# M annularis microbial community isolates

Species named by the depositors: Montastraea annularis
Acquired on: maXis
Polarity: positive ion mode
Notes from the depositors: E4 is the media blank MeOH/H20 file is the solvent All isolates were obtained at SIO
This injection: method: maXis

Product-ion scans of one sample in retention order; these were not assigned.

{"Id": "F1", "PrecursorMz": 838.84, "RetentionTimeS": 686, "mz": [173.08, 226.95, 329.25, 374.00, 384.80, 462.77, 566.89, 617.81, 626.78, 702.87, 724.70, 739.25, 747.25, 751.81, 756.70, 763.22, 764.71, 769.39], "intensity": [281, 999, 302, 317, 289, 281, 591, 302, 289, 289, 295, 295, 387, 281, 317, 317, 281, 324]}

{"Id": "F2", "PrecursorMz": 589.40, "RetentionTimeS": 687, "mz": [115.69, 120.99, 135.01, 158.96, 226.96, 252.87, 284.85, 304.97, 322.88, 390.84, 394.80, 416.92, 429.94, 524.77, 541.39, 555.32, 586.38, 589.39], "intensity": [513, 321, 426, 321, 556, 469, 443, 400, 382, 391, 348, 382, 339, 330, 365, 426, 469, 999]}

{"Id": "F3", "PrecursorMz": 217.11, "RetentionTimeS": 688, "mz": [104.79, 107.12, 115.71, 134.72, 137.74, 146.10, 155.11, 174.87, 200.93, 200.96, 215.13, 217.10, 217.14, 217.18, 217.47], "intensity": [112, 134, 37, 56, 56, 67, 110, 71, 136, 65, 84, 999, 108, 65, 63]}

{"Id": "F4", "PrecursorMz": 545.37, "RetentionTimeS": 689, "mz": [135.00, 231.95, 240.92, 266.68, 271.00, 298.87, 342.84, 371.16, 384.85, 430.81, 498.78, 511.33, 542.34, 542.83, 543.40, 543.71, 545.37, 545.40], "intensity": [261, 307, 255, 287, 294, 287, 294, 294, 268, 294, 346, 274, 607, 287, 490, 320, 999, 529]}

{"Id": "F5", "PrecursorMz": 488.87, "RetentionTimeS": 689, "mz": [111.55, 172.11, 216.92, 222.91, 240.93, 242.93, 262.89, 270.98, 308.90, 330.88, 380.89, 425.12, 477.82, 486.35, 487.35, 488.65, 488.83, 489.12], "intensity": [544, 999, 506, 619, 607, 544, 506, 518, 733, 581, 506, 531, 556, 607, 986, 556, 733, 531]}

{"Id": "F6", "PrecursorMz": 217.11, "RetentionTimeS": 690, "mz": [95.47, 114.02, 115.57, 120.08, 157.09, 200.92, 201.93, 215.12, 215.15, 217.11, 217.17, 217.32, 217.50], "intensity": [88, 84, 42, 88, 50, 64, 70, 58, 64, 999, 90, 24, 40]}

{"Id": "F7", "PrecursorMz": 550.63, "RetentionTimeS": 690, "mz": [171.20, 199.10, 215.09, 298.35, 312.93, 329.57, 330.89, 349.94, 365.83, 426.25, 444.77, 449.30, 458.84, 484.96, 487.30, 547.35, 548.34, 550.63], "intensity": [121, 109, 101, 239, 115, 112, 124, 104, 150, 164, 104, 141, 98, 121, 107, 138, 193, 999]}

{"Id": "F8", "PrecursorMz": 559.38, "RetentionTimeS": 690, "mz": [158.96, 207.52, 226.95, 274.92, 310.93, 324.87, 362.96, 376.90, 395.23, 444.89, 466.86, 467.87, 468.86, 469.34, 512.90, 545.26, 557.44, 559.39], "intensity": [240, 273, 257, 301, 251, 234, 234, 246, 318, 625, 240, 257, 234, 279, 335, 234, 419, 999]}

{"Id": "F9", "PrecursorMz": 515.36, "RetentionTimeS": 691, "mz": [158.96, 175.96, 177.05, 221.14, 226.95, 244.99, 245.94, 255.05, 316.87, 318.79, 422.84, 462.80, 471.14, 471.29, 495.39, 513.30, 513.42, 515.35], "intensity": [472, 333, 583, 351, 435, 444, 314, 324, 314, 389, 324, 398, 342, 389, 314, 444, 444, 999]}

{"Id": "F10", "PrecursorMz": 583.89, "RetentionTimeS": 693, "mz": [116.06, 158.96, 189.08, 223.91, 226.95, 240.92, 253.88, 262.91, 282.27, 310.91, 330.91, 333.23, 362.93, 376.91, 378.90, 446.89, 450.37, 475.28], "intensity": [643, 589, 616, 657, 740, 726, 999, 630, 575, 602, 821, 616, 917, 767, 698, 726, 602, 657]}

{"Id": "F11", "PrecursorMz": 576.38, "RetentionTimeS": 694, "mz": [137.32, 158.96, 226.95, 244.94, 265.96, 322.87, 345.20, 404.27, 429.88, 439.15, 446.85, 450.91, 460.89, 534.85, 540.35, 574.41, 574.44, 576.38], "intensity": [425, 445, 455, 415, 445, 514, 445, 485, 406, 613, 435, 435, 445, 445, 485, 880, 583, 999]}

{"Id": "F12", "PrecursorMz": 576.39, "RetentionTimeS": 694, "mz": [158.96, 197.97, 226.95, 312.88, 371.16, 380.88, 398.88, 406.20, 425.20, 464.01, 470.88, 481.99, 531.42, 540.35, 541.85, 573.39, 573.84, 576.39], "intensity": [416, 371, 407, 354, 822, 362, 389, 354, 433, 424, 407, 389, 354, 681, 451, 999, 354, 610]}

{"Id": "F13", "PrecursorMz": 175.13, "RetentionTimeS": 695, "mz": [104.67, 107.21, 107.97, 118.87, 121.08, 135.09, 137.12, 144.10, 145.08, 149.13, 151.98, 158.10, 159.10, 160.10, 160.53, 161.12, 173.08, 175.12], "intensity": [358, 473, 284, 547, 494, 337, 431, 494, 473, 347, 473, 431, 337, 999, 536, 431, 326, 904]}

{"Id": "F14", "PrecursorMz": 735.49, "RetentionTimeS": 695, "mz": [121.99, 158.96, 235.06, 256.92, 329.26, 351.93, 422.86, 430.91, 484.75, 598.80, 622.90, 633.80, 643.77, 663.25, 689.29, 733.54, 735.50, 735.57], "intensity": [380, 363, 438, 363, 355, 371, 339, 413, 371, 347, 347, 363, 347, 371, 396, 479, 999, 363]}

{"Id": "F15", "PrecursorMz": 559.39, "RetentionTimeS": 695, "mz": [125.35, 125.59, 135.00, 148.43, 172.11, 200.92, 203.10, 240.93, 263.31, 265.16, 323.86, 352.90, 376.90, 382.83, 431.91, 497.85, 557.43, 559.38], "intensity": [504, 514, 445, 445, 485, 495, 514, 425, 504, 534, 514, 643, 465, 583, 445, 504, 603, 999]}

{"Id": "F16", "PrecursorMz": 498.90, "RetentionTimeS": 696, "mz": [108.06, 131.99, 158.97, 162.95, 189.74, 206.89, 226.95, 226.99, 227.96, 234.02, 294.96, 300.89, 396.17, 406.18, 455.13, 490.45, 496.30, 496.34], "intensity": [105, 100, 93, 130, 184, 93, 999, 125, 321, 108, 105, 113, 118, 98, 108, 105, 154, 145]}

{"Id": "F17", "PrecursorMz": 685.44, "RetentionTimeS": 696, "mz": [158.97, 167.49, 226.95, 309.92, 363.86, 368.81, 440.95, 483.88, 484.84, 499.78, 515.76, 573.69, 619.26, 622.84, 624.66, 682.51, 683.45, 685.44], "intensity": [351, 336, 343, 328, 304, 328, 382, 359, 328, 359, 312, 343, 320, 304, 312, 320, 819, 999]}

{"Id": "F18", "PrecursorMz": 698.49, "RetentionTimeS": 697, "mz": [158.96, 222.08, 226.96, 301.21, 402.84, 430.92, 470.85, 485.81, 493.13, 496.37, 550.79, 586.80, 604.73, 630.79, 654.33, 688.72, 696.98, 698.49], "intensity": [398, 253, 999, 316, 199, 475, 208, 212, 226, 230, 203, 217, 199, 230, 339, 203, 203, 267]}

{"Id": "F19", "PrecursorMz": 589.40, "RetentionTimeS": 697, "mz": [158.96, 226.95, 244.91, 260.86, 284.90, 286.86, 320.87, 328.84, 338.84, 344.86, 345.75, 453.91, 500.74, 546.85, 587.33, 587.37, 589.41, 589.50], "intensity": [362, 474, 491, 353, 388, 353, 405, 353, 422, 405, 405, 362, 379, 388, 413, 422, 999, 379]}

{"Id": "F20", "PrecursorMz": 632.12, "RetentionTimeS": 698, "mz": [200.96, 226.95, 284.91, 322.86, 357.16, 362.93, 403.81, 458.31, 469.84, 478.17, 495.94, 498.90, 569.37, 574.33, 595.29, 624.81, 629.40, 632.11], "intensity": [342, 800, 254, 513, 270, 999, 215, 232, 243, 276, 237, 237, 226, 226, 237, 292, 287, 420]}

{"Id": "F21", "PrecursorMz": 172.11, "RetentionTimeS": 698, "mz": [127.21, 130.16, 132.08, 144.08, 146.06, 146.09, 156.69, 158.09, 159.09, 160.10, 160.97, 172.11], "intensity": [341, 300, 479, 414, 325, 325, 162, 276, 276, 292, 309, 999]}

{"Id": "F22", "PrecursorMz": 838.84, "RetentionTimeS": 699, "mz": [132.99, 158.97, 191.19, 226.95, 330.89, 366.90, 387.95, 400.86, 430.91, 498.90, 520.82, 562.78, 615.59, 621.74, 666.25, 702.85, 764.27, 778.43], "intensity": [430, 366, 390, 999, 609, 390, 479, 374, 942, 382, 366, 406, 382, 390, 430, 536, 366, 374]}

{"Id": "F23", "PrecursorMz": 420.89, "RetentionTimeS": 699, "mz": [120.17, 129.49, 158.96, 199.09, 216.92, 226.95, 234.51, 240.92, 284.91, 308.90, 309.89, 330.88, 341.19, 348.33, 352.22, 360.86, 379.98, 419.28], "intensity": [336, 448, 915, 392, 635, 411, 336, 999, 345, 373, 345, 607, 373, 355, 383, 467, 402, 560]}

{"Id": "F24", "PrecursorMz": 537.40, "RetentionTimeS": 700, "mz": [129.99, 132.99, 151.97, 182.89, 226.96, 246.36, 265.96, 266.96, 267.97, 289.11, 327.97, 445.77, 504.10, 534.34, 537.23, 537.40, 537.47, 537.63], "intensity": [470, 302, 327, 395, 378, 378, 722, 344, 445, 327, 311, 327, 319, 369, 311, 999, 361, 395]}

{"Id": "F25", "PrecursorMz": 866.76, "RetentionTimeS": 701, "mz": [166.71, 226.95, 240.92, 265.97, 320.85, 434.81, 502.85, 537.80, 544.27, 548.41, 599.72, 616.25, 657.74, 759.19, 765.94, 792.72, 812.83, 866.38], "intensity": [643, 999, 547, 698, 630, 643, 671, 616, 848, 753, 575, 588, 712, 575, 630, 630, 588, 684]}

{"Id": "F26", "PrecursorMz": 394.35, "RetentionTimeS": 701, "mz": [114.66, 135.10, 137.08, 150.79, 175.95, 226.96, 249.84, 257.94, 293.40, 307.00, 322.25, 323.28, 325.10, 336.29, 394.12, 394.22, 394.35, 394.40], "intensity": [122, 135, 103, 122, 145, 148, 132, 87, 129, 84, 151, 164, 129, 110, 106, 132, 999, 122]}

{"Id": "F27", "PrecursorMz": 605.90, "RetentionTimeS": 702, "mz": [124.02, 226.95, 233.92, 239.04, 265.96, 268.00, 294.93, 309.01, 344.82, 355.07, 367.19, 400.99, 401.93, 469.92, 538.39, 603.42, 604.40, 605.92], "intensity": [286, 596, 327, 269, 315, 356, 263, 345, 263, 432, 350, 386, 759, 386, 269, 999, 374, 304]}

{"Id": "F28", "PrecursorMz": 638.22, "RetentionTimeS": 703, "mz": [226.95, 227.95, 229.96, 255.93, 283.26, 284.81, 313.02, 362.93, 411.82, 448.29, 488.87, 499.86, 549.45, 635.11, 635.45, 636.12, 638.21, 638.62], "intensity": [451, 329, 284, 367, 438, 303, 303, 999, 322, 277, 290, 322, 284, 599, 464, 541, 451, 303]}

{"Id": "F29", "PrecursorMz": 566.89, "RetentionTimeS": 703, "mz": [158.97, 209.08, 220.08, 226.95, 237.00, 263.31, 294.94, 310.01, 323.86, 331.61, 332.07, 362.93, 430.91, 432.89, 455.99, 470.34, 564.33, 565.29], "intensity": [362, 237, 190, 739, 223, 228, 190, 242, 177, 200, 223, 999, 330, 200, 181, 265, 242, 200]}

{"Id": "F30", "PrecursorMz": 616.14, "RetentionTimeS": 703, "mz": [158.96, 226.95, 242.09, 244.92, 250.97, 322.87, 357.06, 359.07, 386.78, 412.15, 417.04, 517.82, 528.55, 612.46, 613.20, 613.88, 614.18, 616.14], "intensity": [454, 676, 464, 494, 484, 464, 847, 484, 464, 515, 474, 454, 464, 515, 545, 555, 999, 686]}
